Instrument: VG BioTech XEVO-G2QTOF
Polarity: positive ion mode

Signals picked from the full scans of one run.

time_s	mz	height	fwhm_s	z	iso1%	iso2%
148	89.108	4.6e1	2	-	-	-
153	188.030	6.4e1	3	-	-	-
154	206.050	3.9e1	3	-	-	-
154	160.034	1.9e2	1	-	-	-
159	355.101	5.7e2	5	-	-	-
159	500.128	1.0e2	4	-	-	-
160	709.212	2.8e2	5	-	-	-
160	164.047	1.6e2	4	-	-	-
160	710.202	1.4e2	4	1	29	-
160	518.137	6.8e1	6	-	-	-
160	163.038	2.2e3	4	-	-	-
160	355.107	4.6e2	5	1	18	-
160	355.095	3.7e2	4	1	34	-
160	337.095	8.7e1	4	-	-	-
163	710.213	8.7e1	6	-	-	-
163	710.180	1.2e2	5	-	-	-
164	111.042	3.9e1	9	-	-	-
164	447.118	1.8e2	3	-	-	-
164	710.222	8.4e1	3	-	-	-
165	273.062	3.4e2	3	-	-	-
165	279.068	1.4e2	4	-	-	-
165	270.085	4.6e1	3	-	-	-
165	164.041	4.5e1	2	-	-	-
165	139.038	1.8e2	4	-	-	-
165	297.081	1.4e2	7	-	-	-
166	517.131	4.2e2	4	-	-	-
166	325.070	1.4e2	4	-	-	-
166	500.134	6.4e1	3	-	-	-
167	517.137	5.1e2	7	-	-	-
167	157.049	1.9e2	7	-	-	-
167	175.056	1.2e2	11	-	-	-
167	129.054	1.0e2	2	-	-	-
167	343.083	6.7e1	6	-	-	-
170	710.205	1.5e2	6	-	-	-
171	325.088	4.9e1	6	-	-	-
171	709.191	4.7e2	3	1	58	-
171	499.122	3.5e2	5	-	-	-
171	692.202	1.5e2	4	-	-	-
172	163.038	1.7e3	4	-	-	-
172	709.201	7.6e2	2	-	-	-
172	355.098	1.7e2	2	-	-	-
172	711.210	5.8e1	5	-	-	-
172	447.113	1.0e3	5	-	-	-
172	295.060	1.7e2	4	-	-	-
172	164.045	1.4e2	3	-	-	-
172	448.129	1.1e2	6	-	-	-
172	307.060	8.7e1	4	-	-	-
173	325.068	2.4e2	4	1	28	-
173	139.041	1.1e2	4	-	-	-
173	227.059	4.0e1	4	-	-	-
173	691.201	2.6e2	10	-	-	-
173	337.080	1.3e2	2	-	-	-
173	139.034	1.1e2	2	-	-	-
174	297.076	2.2e2	2	-	-	-
174	273.053	1.9e2	3	-	-	-
174	515.138	3.6e1	4	-	-	-
175	296.068	7.3e1	4	-	-	-
175	111.045	7.3e1	2	-	-	-
184	163.038	6.5e3	5	1	13	-
184	145.028	2.8e3	5	1	13	-
184	135.043	2.3e3	5	1	10	-
184	79.052	1.2e2	6	-	-	-
186	117.033	1.8e3	5	-	-	-
186	89.038	1.3e3	5	1	8	-
187	107.048	1.8e2	6	-	-	-
187	118.040	1.6e2	6	-	-	-
190	147.042	6.4e1	3	-	-	-
191	145.030	3.5e2	4	-	-	-
203	89.040	4.5e2	4	1	11	-
204	135.043	7.9e2	4	-	-	-
204	89.037	5.8e2	4	-	-	-
204	136.043	9.9e1	4	-	-	-
205	163.038	3.2e3	4	1	6	-
205	145.028	1.3e3	4	-	-	-
205	117.033	8.0e2	4	-	-	-
205	107.048	1.5e2	3	-	-	-
213	86.096	1.3e3	3	-	-	-
213	235.180	1.7e3	3	1	16	-
218	934.286	6.8e1	1	-	-	-
219	803.202	2.0e2	3	1	39	-
219	852.274	6.4e1	3	-	-	-
219	932.240	1.1e3	5	1	67	23
219	803.218	1.6e2	3	1	48	-
219	935.230	9.7e1	1	-	-	-
220	804.189	9.6e1	2	-	-	-
220	179.048	8.4e1	3	-	-	-
220	935.264	8.5e1	2	-	-	-
220	179.051	1.4e2	2	-	-	-
220	639.128	5.4e1	1	-	-	-
221	852.307	6.1e1	1	-	-	-
221	834.287	1.3e2	2	-	-	-
221	853.283	9.3e1	3	-	-	-
221	687.224	7.1e1	3	-	-	-
223	179.047	1.0e2	3	-	-	-
224	916.248	1.9e3	4	1	61	-
224	787.203	1.2e2	4	-	-	-
236	129.055	7.1e1	3	-	-	-
236	304.060	2.1e2	3	-	-	-
237	85.027	1.0e2	1	-	-	-
240	287.057	7.7e2	3	-	-	-
244	230.057	7.8e1	2	-	-	-
244	247.052	8.1e1	2	-	-	-
244	173.057	7.4e1	2	-	-	-
244	303.050	7.2e3	2	-	-	-
244	229.050	4.7e2	2	-	-	-
244	111.009	9.5e1	2	-	-	-
245	137.024	2.9e2	2	-	-	-
247	287.055	2.5e4	4	1	18	-
247	449.108	6.4e3	4	1	28	4
247	153.018	4.4e2	7	-	-	-
253	449.104	3.1e2	2	-	-	-
254	153.014	2.0e1	3	-	-	-
266	648.213	1.4e3	3	-	-	-
267	491.158	1.1e2	3	-	-	-
270	271.060	3.8e3	3	-	-	-
275	301.072	3.0e3	2	-	-	-
275	463.123	1.1e3	2	1	20	9
275	303.083	1.5e2	2	-	-	-
277	463.132	3.5e2	1	-	-	-
277	303.091	8.0e1	1	-	-	-
279	634.218	1.6e2	3	-	-	-
279	632.226	1.2e3	3	-	-	-
279	493.187	1.5e2	3	-	-	-
280	122.028	1.0e2	3	-	-	-
280	632.212	1.3e3	3	1	25	-
287	650.198	2.9e2	3	-	-	-
287	481.187	1.6e2	2	-	-	-
287	463.186	9.1e1	2	-	-	-
287	463.163	7.4e1	2	-	-	-
287	122.027	5.1e2	2	-	-	-
287	485.184	9.8e1	1	-	-	-
287	429.155	4.3e1	2	-	-	-
287	648.213	4.4e3	2	1	39	19
287	527.203	3.8e2	4	-	-	-
287	499.194	2.1e2	2	-	-	-
287	491.173	1.6e2	2	-	-	-
287	630.205	1.4e2	2	-	-	-
288	509.180	8.9e2	2	1	20	-
288	527.189	5.4e2	2	1	24	-
288	651.206	1.6e2	2	-	-	-
288	630.179	1.4e2	2	-	-	-
288	510.198	1.2e2	2	-	-	-
288	463.176	1.1e2	2	-	-	-
288	482.204	3.4e1	2	-	-	-
288	491.163	6.2e1	2	-	-	-
291	491.185	5.0e1	4	-	-	-
292	481.189	1.1e2	2	-	-	-
292	631.182	6.4e1	2	-	-	-
292	509.197	1.6e2	2	-	-	-
293	649.212	5.4e2	3	-	-	-
293	509.178	2.3e2	2	-	-	-
293	630.211	2.0e2	2	-	-	-
293	630.197	1.6e2	1	-	-	-
293	527.214	1.0e2	2	-	-	-
293	528.201	8.0e1	2	-	-	-
293	463.172	6.5e1	2	-	-	-
294	527.190	1.5e2	1	-	-	-
294	122.027	2.9e2	3	-	-	-
294	509.187	1.6e2	1	-	-	-
294	650.204	1.2e2	2	-	-	-
299	621.262	1.4e2	3	-	-	-
299	622.248	7.9e1	2	-	-	-
299	620.249	3.8e2	3	-	-	-
303	607.146	4.1e2	6	-	-	-
303	491.171	1.4e2	4	-	-	-
303	527.192	2.1e2	6	-	-	-
304	608.165	2.3e2	1	-	-	-
304	481.190	3.9e1	3	-	-	-
305	491.182	1.1e2	3	-	-	-
311	243.099	6.2e1	4	-	-	-
313	491.164	1.8e2	11	-	-	-
313	171.080	6.8e1	4	-	-	-
315	509.179	1.6e3	4	1	33	7
315	201.089	2.9e1	7	-	-	-
316	143.089	5.8e1	4	-	-	-
317	591.153	1.1e3	4	1	44	8
317	475.177	3.4e2	5	-	-	-
318	493.184	6.6e2	5	1	21	-
318	467.208	4.7e1	7	-	-	-
319	185.094	8.6e1	4	-	-	-
319	197.101	4.1e1	7	-	-	-
319	593.131	3.4e1	4	-	-	-
320	475.169	2.4e2	3	-	-	-
320	465.160	4.2e1	4	-	-	-
320	591.187	3.8e1	4	-	-	-
324	566.210	1.5e2	2	-	-	-
325	151.075	4.4e1	7	-	-	-
326	565.210	6.8e2	2	-	-	-
327	463.186	3.4e1	5	-	-	-
328	509.181	6.2e2	8	-	-	-
328	485.184	8.6e1	7	-	-	-
329	481.186	3.0e2	6	1	40	-
329	491.163	2.2e2	9	-	-	-
329	499.200	1.0e2	6	-	-	-
329	451.137	4.5e1	4	-	-	-
331	527.191	2.1e3	8	1	25	7
331	528.192	6.0e2	8	1	24	-
331	171.081	5.8e1	6	-	-	-
331	463.168	8.2e1	8	-	-	-
331	529.208	7.7e1	6	-	-	-
331	429.159	4.5e1	9	-	-	-
333	509.142	3.5e1	6	-	-	-
335	510.187	1.2e2	2	-	-	-
335	481.183	7.2e1	3	-	-	-
339	589.263	1.4e2	1	-	-	-
340	590.273	8.8e1	1	-	-	-
340	421.235	8.2e1	1	-	-	-
341	588.264	2.7e2	2	-	-	-
343	509.189	2.2e2	3	-	-	-
343	463.168	5.8e1	2	-	-	-
344	491.165	5.3e1	3	-	-	-
348	465.201	8.7e1	2	-	-	-
348	475.154	8.1e1	8	-	-	-
349	591.161	1.3e2	10	-	-	-
350	483.201	2.5e3	8	1	31	6
350	511.187	1.6e2	8	-	-	-
350	512.206	7.7e1	5	-	-	-
351	466.195	1.1e2	4	-	-	-
352	437.199	4.3e1	6	-	-	-
353	610.161	2.9e2	5	-	-	-
353	493.187	2.4e2	8	1	49	-
355	610.181	2.3e2	5	-	-	-
359	511.177	4.0e1	4	-	-	-
359	465.185	4.1e1	3	-	-	-
360	609.169	7.8e1	3	-	-	-
364	491.173	1.6e2	1	-	-	-
375	674.234	1.7e2	2	-	-	-
375	164.038	8.6e1	1	-	-	-
376	511.204	9.0e1	1	-	-	-
376	675.247	7.8e1	2	-	-	-
379	423.289	1.5e2	2	-	-	-
379	169.085	9.9e1	2	-	-	-
379	708.363	1.4e2	2	-	-	-
385	465.215	5.4e1	1	-	-	-
385	465.239	6.7e1	2	-	-	-
396	494.193	1.3e2	3	-	-	-
397	527.193	1.1e3	5	-	-	-
398	493.183	4.5e2	2	-	-	-
398	187.078	9.0e1	4	-	-	-
399	528.195	3.3e2	2	-	-	-
462	365.159	2.2e1	4	-	-	-
463	494.182	2.5e2	5	-	-	-
464	511.197	1.8e3	4	1	36	-
464	493.186	1.1e3	4	-	-	-
465	429.165	6.4e1	2	-	-	-
465	159.083	3.4e1	2	-	-	-
465	495.184	2.4e1	5	-	-	-
465	447.176	4.2e1	3	-	-	-
466	513.195	6.0e1	5	-	-	-
654	95.086	9.2e1	4	-	-	-
672	224.165	3.4e2	7	-	-	-
684	547.270	6.2e2	3	1	43	-
684	607.292	4.4e3	3	1	35	-
685	606.286	1.6e2	5	-	-	-
701	147.933	7.9e1	4	-	-	-
711	813.494	6.4e2	3	-	-	-
717	106.905	8.7e1	6	-	-	-
719	108.902	8.3e1	4	-	-	-
720	147.932	1.6e2	13	-	-	-
728	149.930	1.7e2	8	-	-	-
732	149.939	5.4e1	8	-	-	-
733	106.908	4.2e1	13	-	-	-
734	108.906	3.8e1	9	-	-	-
735	147.935	1.3e2	5	-	-	-
739	106.904	5.1e1	5	-	-	-
740	147.924	1.5e2	2	-	-	-
742	147.930	1.9e2	8	-	-	-
742	108.902	8.1e1	3	-	-	-
749	108.902	4.0e1	5	-	-	-
752	149.926	1.0e2	4	-	-	-
754	147.930	1.6e2	3	-	-	-
807	97.966	3.6e1	4	-	-	-
815	97.968	7.9e1	3	-	-	-
867	97.968	9.1e1	2	-	-	-
894	97.967	2.2e1	4	-	-	-
